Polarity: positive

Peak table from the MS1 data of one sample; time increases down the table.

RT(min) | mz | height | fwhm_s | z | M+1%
3.19 | 863.404 | 3.0e3 | 3 | - | -
3.19 | 495.683 | 4.2e3 | 2 | 2 | 45
3.19 | 952.411 | 3.4e3 | 2 | 1 | 41
3.19 | 476.708 | 2.7e3 | 2 | - | -
3.20 | 126.993 | 3.2e3 | 3 | - | -
3.21 | 239.969 | 9.3e3 | 8 | - | -
3.21 | 257.975 | 7.2e3 | 2 | - | -
3.21 | 913.210 | 3.1e3 | 3 | - | -
3.21 | 188.069 | 2.8e3 | 4 | - | -
3.21 | 740.762 | 2.6e3 | 3 | - | -
3.21 | 503.789 | 5.3e3 | 3 | 2 | 31
3.21 | 710.499 | 3.1e3 | 2 | - | -
3.21 | 799.058 | 2.8e3 | 4 | 2 | 62
3.21 | 710.382 | 2.6e3 | 3 | 3 | 111
3.22 | 430.243 | 1.1e4 | 3 | 1 | 21
3.22 | 503.784 | 6.0e3 | 3 | - | -
3.22 | 503.537 | 5.3e3 | 2 | 2 | 64
3.22 | 799.183 | 3.9e3 | 3 | - | -
3.22 | 799.432 | 3.3e3 | 3 | - | -
3.22 | 799.314 | 3.0e3 | 2 | - | -
3.22 | 710.610 | 2.8e3 | 3 | - | -
3.23 | 619.342 | 3.4e3 | 2 | - | -
3.24 | 274.965 | 3.1e3 | 13 | - | -
3.24 | 689.902 | 2.8e3 | 2 | - | -
3.24 | 239.966 | 9.2e3 | 9 | - | -
3.24 | 272.936 | 8.1e3 | 3 | - | -
3.24 | 431.708 | 5.3e3 | 3 | 2 | 51
3.24 | 256.954 | 3.1e3 | 12 | - | -
3.24 | 758.573 | 3.0e3 | 10 | - | -
3.25 | 645.339 | 2.6e3 | 2 | 2 | 75
3.26 | 339.046 | 5.4e3 | 2 | - | -
3.26 | 633.339 | 5.3e3 | 3 | 2 | 70
3.26 | 641.322 | 4.5e3 | 3 | 2 | 77
3.26 | 450.039 | 3.8e3 | 3 | - | -
3.26 | 622.350 | 1.5e4 | 2 | 2 | 53
3.26 | 427.885 | 4.6e3 | 2 | 3 | 61
3.27 | 259.203 | 1.1e4 | 2 | 1 | 13
3.28 | 678.396 | 2.8e3 | 2 | - | -
3.28 | 553.782 | 1.1e4 | 3 | - | -
3.28 | 553.531 | 9.5e3 | 3 | 2 | 68
3.28 | 737.705 | 4.6e3 | 3 | 3 | 122
3.28 | 282.907 | 3.9e3 | 21 | - | -
3.28 | 554.280 | 3.5e3 | 3 | - | -
3.29 | 626.947 | 4.4e3 | 3 | - | -
3.29 | 793.429 | 4.0e3 | 2 | 3 | 95
3.29 | 344.874 | 3.5e3 | 61 | - | -
3.29 | 783.424 | 3.3e3 | 3 | 2 | 56
3.29 | 783.681 | 3.0e3 | 3 | - | -
3.29 | 626.744 | 2.9e3 | 2 | - | -
3.30 | 203.063 | 7.3e3 | 4 | - | -
3.30 | 627.146 | 4.0e3 | 3 | - | -
3.30 | 666.335 | 3.1e3 | 3 | - | -
3.30 | 627.345 | 2.9e3 | 3 | - | -
3.30 | 315.079 | 4.5e3 | 3 | - | -
3.31 | 634.991 | 3.9e3 | 2 | 3 | 89
3.31 | 736.381 | 3.0e3 | 3 | 2 | 90
3.32 | 712.368 | 5.1e3 | 3 | - | -
3.32 | 666.852 | 4.2e3 | 3 | 2 | 70
3.32 | 758.567 | 2.8e3 | 8 | - | -
3.32 | 285.131 | 7.7e3 | 3 | - | -
3.33 | 766.778 | 1.2e4 | 4 | - | -
3.33 | 712.085 | 1.0e4 | 3 | - | -
3.33 | 185.115 | 9.2e3 | 2 | - | -
3.33 | 766.935 | 8.6e3 | 3 | - | -
3.33 | 712.228 | 7.8e3 | 4 | - | -
3.33 | 906.010 | 7.7e3 | 3 | - | -
3.33 | 940.297 | 6.9e3 | 4 | - | -
3.33 | 846.569 | 4.9e3 | 5 | - | -
3.33 | 857.573 | 3.8e3 | 4 | - | -
3.33 | 703.575 | 3.7e3 | 17 | 1 | 50
3.33 | 713.946 | 3.6e3 | 3 | - | -
3.33 | 247.086 | 3.4e3 | 3 | - | -
3.33 | 369.146 | 3.3e3 | 3 | - | -
3.33 | 914.619 | 3.3e3 | 3 | - | -
3.33 | 944.065 | 3.1e3 | 4 | - | -
3.33 | 914.809 | 3.1e3 | 2 | - | -
3.33 | 952.629 | 2.9e3 | 3 | - | -
3.33 | 848.368 | 2.9e3 | 3 | - | -
3.33 | 769.520 | 1.9e4 | 2 | - | -
3.33 | 939.962 | 1.7e4 | 4 | - | -
3.33 | 939.851 | 1.6e4 | 4 | - | -
3.33 | 846.368 | 1.2e4 | 5 | - | -
3.33 | 907.024 | 9.4e3 | 2 | - | -
3.33 | 830.677 | 9.4e3 | 6 | - | -
3.33 | 846.468 | 9.3e3 | 4 | - | -
3.33 | 907.228 | 7.4e3 | 3 | - | -
3.33 | 651.287 | 7.1e3 | 4 | - | -
3.33 | 907.428 | 6.2e3 | 3 | - | -
3.33 | 755.857 | 6.1e3 | 3 | 3 | 120
3.33 | 907.634 | 5.0e3 | 2 | - | -
3.33 | 996.613 | 4.5e3 | 5 | - | -
3.33 | 771.238 | 3.9e3 | 2 | - | -
3.33 | 857.271 | 3.7e3 | 4 | - | -
3.33 | 944.182 | 3.5e3 | 3 | - | -
3.33 | 714.067 | 3.4e3 | 4 | - | -
3.33 | 848.265 | 3.2e3 | 4 | - | -
3.33 | 940.519 | 3.1e3 | 4 | - | -
3.33 | 772.875 | 2.9e3 | 2 | - | -
3.33 | 996.813 | 2.7e3 | 4 | - | -
3.34 | 650.978 | 1.9e4 | 3 | - | -
3.34 | 651.132 | 1.6e4 | 3 | - | -
3.34 | 939.739 | 1.3e4 | 4 | 3 | 97
3.34 | 769.612 | 1.2e4 | 4 | - | -
3.34 | 940.185 | 1.2e4 | 5 | - | -
3.34 | 756.028 | 7.4e3 | 3 | 3 | 70
3.34 | 906.825 | 6.8e3 | 2 | 1 | 36
3.34 | 664.677 | 5.9e3 | 4 | - | -
3.34 | 830.842 | 5.1e3 | 3 | - | -
3.34 | 664.811 | 4.7e3 | 5 | - | -
3.34 | 849.858 | 4.7e3 | 3 | - | -
3.34 | 906.281 | 4.4e3 | 4 | 3 | 85
3.34 | 767.085 | 4.2e3 | 3 | - | -
3.34 | 952.523 | 3.4e3 | 3 | - | -
3.34 | 604.623 | 2.9e3 | 2 | - | -
3.34 | 708.387 | 2.7e3 | 2 | - | -
3.34 | 762.383 | 3.7e3 | 2 | - | -
3.35 | 846.269 | 1.6e4 | 4 | - | -
3.35 | 895.420 | 6.6e3 | 3 | 1 | 29
3.35 | 940.405 | 4.4e3 | 4 | - | -
3.35 | 779.614 | 4.0e3 | 3 | - | -
3.35 | 240.150 | 1.4e4 | 3 | - | -
3.35 | 895.621 | 8.7e3 | 3 | - | -
3.35 | 895.825 | 8.4e3 | 2 | - | -
3.35 | 746.522 | 7.8e3 | 3 | 3 | 75
3.35 | 895.427 | 6.7e3 | 3 | 1 | 29
3.35 | 746.356 | 6.7e3 | 3 | 3 | 115
3.35 | 896.023 | 6.5e3 | 2 | - | -
3.35 | 896.225 | 3.5e3 | 3 | - | -
3.36 | 725.009 | 3.9e3 | 3 | 3 | 113
3.36 | 895.220 | 3.1e3 | 3 | - | -
3.36 | 274.968 | 2.9e3 | 3 | - | -
3.36 | 536.284 | 2.9e3 | 2 | 2 | 61
3.36 | 703.270 | 8.4e3 | 2 | 3 | 114
3.36 | 272.936 | 8.1e3 | 4 | - | -
3.36 | 690.620 | 5.8e3 | 3 | 3 | 126
3.36 | 527.955 | 5.1e3 | 3 | 2 | 51
3.36 | 870.414 | 4.3e3 | 3 | - | -
3.36 | 870.612 | 2.9e3 | 3 | - | -
3.37 | 870.010 | 6.3e3 | 3 | - | -
3.37 | 870.211 | 5.7e3 | 2 | - | -
3.37 | 725.176 | 5.6e3 | 3 | 2 | 45
3.37 | 527.702 | 5.4e3 | 3 | 2 | 80
3.37 | 869.814 | 4.8e3 | 3 | - | -
3.37 | 952.848 | 3.8e3 | 4 | - | -
3.37 | 792.066 | 3.5e3 | 4 | 3 | 122
3.37 | 942.401 | 2.7e3 | 5 | - | -
3.37 | 594.547 | 8.4e3 | 3 | - | -
3.37 | 594.295 | 6.1e3 | 3 | 2 | 96
3.37 | 953.048 | 3.4e3 | 3 | - | -
3.37 | 794.542 | 3.3e3 | 3 | - | -
3.37 | 595.050 | 2.9e3 | 3 | - | -
3.37 | 794.381 | 2.9e3 | 2 | - | -
3.38 | 341.130 | 2.8e3 | 2 | - | -
3.38 | 953.245 | 2.8e3 | 3 | - | -
3.38 | 758.578 | 3.2e3 | 3 | 1 | 56
3.39 | 726.910 | 3.4e3 | 2 | 2 | 70
3.39 | 587.996 | 3.3e3 | 3 | 3 | 73
3.39 | 588.165 | 3.2e3 | 3 | - | -
3.39 | 922.505 | 4.4e3 | 5 | - | -
3.39 | 726.919 | 3.6e3 | 3 | - | -
3.39 | 922.618 | 3.5e3 | 5 | - | -
3.39 | 725.558 | 3.3e3 | 7 | - | -
3.39 | 922.393 | 3.2e3 | 2 | 3 | 92
3.40 | 830.355 | 5.4e3 | 4 | - | -
3.40 | 933.473 | 3.7e3 | 4 | - | -
3.40 | 755.240 | 3.4e3 | 4 | - | -
3.40 | 274.965 | 2.8e3 | 5 | - | -
3.41 | 881.562 | 3.9e3 | 3 | - | -
3.41 | 906.452 | 2.8e3 | 3 | - | -
3.41 | 991.441 | 1.7e4 | 3 | - | -
3.41 | 933.239 | 1.2e4 | 2 | - | -
3.42 | 991.377 | 2.0e4 | 5 | - | -
3.42 | 933.003 | 2.0e4 | 3 | - | -
3.42 | 991.503 | 1.3e4 | 4 | - | -
3.42 | 239.966 | 8.8e3 | 2 | - | -
3.42 | 236.999 | 2.8e3 | 3 | - | -
3.43 | 203.063 | 7.6e3 | 3 | - | -
3.43 | 388.192 | 5.5e3 | 3 | 2 | 49
3.43 | 842.201 | 3.5e3 | 3 | - | -
3.44 | 842.599 | 8.4e3 | 3 | - | -
3.44 | 842.801 | 7.4e3 | 2 | - | -
3.44 | 843.001 | 5.7e3 | 2 | - | -
3.44 | 843.199 | 3.1e3 | 3 | - | -
3.44 | 842.396 | 7.1e3 | 3 | 1 | 32
3.45 | 873.942 | 3.3e3 | 2 | 2 | 101
3.45 | 765.373 | 3.4e3 | 3 | 3 | 90
3.46 | 752.899 | 3.4e3 | 3 | 2 | 92
3.46 | 237.002 | 3.0e3 | 2 | - | -
3.46 | 615.901 | 2.9e3 | 3 | - | -
3.46 | 918.448 | 2.7e3 | 3 | - | -
3.47 | 775.574 | 6.7e3 | 3 | - | -
3.47 | 723.798 | 6.0e3 | 3 | - | -
3.47 | 835.154 | 5.0e3 | 4 | - | -
3.47 | 881.226 | 4.9e3 | 3 | - | -
3.47 | 904.580 | 4.4e3 | 3 | - | -
3.47 | 834.608 | 4.0e3 | 3 | - | -
3.47 | 673.010 | 3.4e3 | 2 | 3 | 128
3.47 | 218.974 | 2.7e3 | 19 | - | -
3.48 | 835.000 | 7.7e3 | 4 | - | -
3.48 | 755.868 | 3.5e3 | 2 | - | -
